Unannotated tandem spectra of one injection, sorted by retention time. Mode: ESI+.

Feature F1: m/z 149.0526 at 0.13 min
88.006	4
97.002	6
105.028	18
131.999	6
145.013	5
149.056	100

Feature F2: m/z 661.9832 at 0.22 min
190.908	8
294.933	9
346.919	11
360.893	8
362.953	9
394.998	10
500.033	12
512.876	9
527.177	8
540.081	11
573.842	9
636.296	9
659.986	100
660.062	9

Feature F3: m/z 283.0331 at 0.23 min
127.020	9
147.035	10
162.040	12
173.023	8
174.041	15
183.045	19
184.047	9
185.031	9
192.051	100
193.058	12
200.046	10
221.047	11
239.059	11
265.022	9

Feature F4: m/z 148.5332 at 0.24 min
85.024	32
88.029	32
102.051	56
104.032	32
106.987	30
109.027	39
112.031	41
115.034	23
121.956	25
129.050	23
130.048	100
139.011	36
139.039	77
143.012	34

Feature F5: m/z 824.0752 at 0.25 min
203.050	100
204.056	8
317.046	5
338.029	5
365.103	6
435.022	4
499.029	4
581.618	6
644.008	70
645.015	13
646.022	7
707.202	5
718.051	4
821.264	5

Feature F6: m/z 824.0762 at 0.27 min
203.051	100
221.082	5
395.168	4
410.987	6
438.859	4
482.477	5
502.085	4
529.835	4
565.905	5
585.529	4
614.929	4
620.461	4
644.013	93
645.016	17

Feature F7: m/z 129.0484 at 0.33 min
84.035	12
88.947	4
96.994	4
110.056	5
112.081	6
115.012	6
120.019	3
129.048	100

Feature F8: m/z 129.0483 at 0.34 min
83.041	11
84.037	8
111.976	7
129.048	100

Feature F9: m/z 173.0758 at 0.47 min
84.956	14
111.083	8
120.978	7
125.982	5
132.006	10
137.095	7
140.053	11
142.031	10
148.975	7
150.013	8
155.108	6
156.979	9
167.941	6
173.076	100

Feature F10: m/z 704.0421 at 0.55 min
337.107	14
365.131	9
389.028	6
515.395	11
523.971	8
602.038	7
618.758	5
622.023	11
642.951	5
644.008	100
644.966	11
645.018	22
645.278	7
686.845	5

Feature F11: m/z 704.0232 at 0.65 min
352.045	6
352.906	9
365.146	9
389.094	7
532.372	9
592.407	7
592.680	6
607.014	6
628.762	7
644.012	100
645.010	24
646.036	7
666.979	8
686.953	8

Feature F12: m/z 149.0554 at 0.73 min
105.032	11
121.960	9
134.033	4
149.057	100

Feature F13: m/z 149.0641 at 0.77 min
104.003	47
105.025	100

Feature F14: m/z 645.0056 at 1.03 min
83.016	94
315.111	57
329.156	46
333.020	71
406.932	71
435.874	86
461.088	60
487.580	100
498.785	66
541.133	57
606.956	63
623.031	49

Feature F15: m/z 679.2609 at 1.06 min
214.921	7
241.057	8
303.114	7
337.100	19
338.109	14
365.137	100
366.134	14
384.017	7
419.179	8
461.789	7
504.841	10
533.012	13
556.807	9
599.610	11

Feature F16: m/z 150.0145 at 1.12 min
105.030	60
107.947	43
122.020	66
130.961	38
131.999	38
132.100	53
150.012	100

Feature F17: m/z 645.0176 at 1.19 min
252.824	29
337.088	36
368.951	44
407.892	29
442.050	48
488.902	32
516.807	25
522.845	49
523.977	33
536.471	44
599.860	32
626.886	29
645.019	100

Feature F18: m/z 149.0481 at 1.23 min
105.031	100
117.930	30
126.991	26
130.002	44

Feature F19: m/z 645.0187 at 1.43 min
202.881	33
339.115	41
366.134	59
412.417	76
420.054	65
422.901	39
424.058	100
476.519	59
552.887	35
586.160	51
622.034	55

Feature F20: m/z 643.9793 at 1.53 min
382.948	73
396.863	58
472.204	49
475.501	100
522.929	55
539.037	70
545.842	100
566.865	70

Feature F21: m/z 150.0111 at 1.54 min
105.032	83
106.032	33
108.981	37
122.014	48
150.012	100

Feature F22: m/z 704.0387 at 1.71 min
360.931	8
365.146	8
507.912	8
561.138	7
578.828	6
595.231	6
600.765	6
600.811	6
611.503	5
632.731	9
644.016	100
644.180	5
645.008	11
646.039	7

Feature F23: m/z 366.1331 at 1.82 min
210.962	6
239.933	7
243.102	6
305.181	14
308.710	13
311.163	7
316.901	6
320.012	9
322.109	9
322.971	6
333.897	11
343.879	10
353.038	14
366.138	100

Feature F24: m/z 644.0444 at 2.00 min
287.096	62
314.097	62
316.838	100
440.803	67
508.012	90
538.463	64
539.872	64
547.882	64
577.797	67
578.926	77
594.802	67
599.293	69
602.033	82
608.104	82

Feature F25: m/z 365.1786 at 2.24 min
187.095	4
233.064	7
249.148	6
286.936	4
288.023	7
289.131	4
310.905	11
314.968	6
325.034	4
341.090	4
347.170	19
348.174	4
349.074	7
365.178	100

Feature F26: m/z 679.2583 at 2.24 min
263.082	5
265.181	5
337.108	66
365.134	100
366.138	30
371.136	6
400.837	7
404.387	6
462.448	8
538.805	6
541.839	9
555.921	10
574.469	6
580.113	6

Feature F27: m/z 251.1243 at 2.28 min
158.008	5
191.023	7
209.030	8
212.976	12
215.143	6
221.111	4
228.997	5
243.051	4
247.084	4
251.124	100

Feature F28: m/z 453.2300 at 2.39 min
129.036	9
191.034	10
277.094	10
313.040	9
345.184	10
347.100	12
390.855	9
394.812	9
409.179	43
418.429	9
435.219	23
442.457	9
448.866	13
453.231	100

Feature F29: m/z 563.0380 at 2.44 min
249.113	9
293.012	100
294.018	20
295.006	8
297.066	8
297.132	8
299.155	9
337.104	14
448.522	8
459.657	9
472.960	9
481.033	9
485.488	10
525.956	11

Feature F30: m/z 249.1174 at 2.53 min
128.054	38
135.008	38
159.075	54
170.072	40
179.006	65
179.102	44
187.074	100
203.001	71
204.078	44
221.092	40
224.950	44
227.103	100
241.090	50
243.878	42

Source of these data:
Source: Homo sapiens
Instrument: maXis
Study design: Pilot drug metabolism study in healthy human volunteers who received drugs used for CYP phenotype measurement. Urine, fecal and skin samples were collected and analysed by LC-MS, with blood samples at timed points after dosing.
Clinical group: healthy
Material: feces
Data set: DrugMetabolism
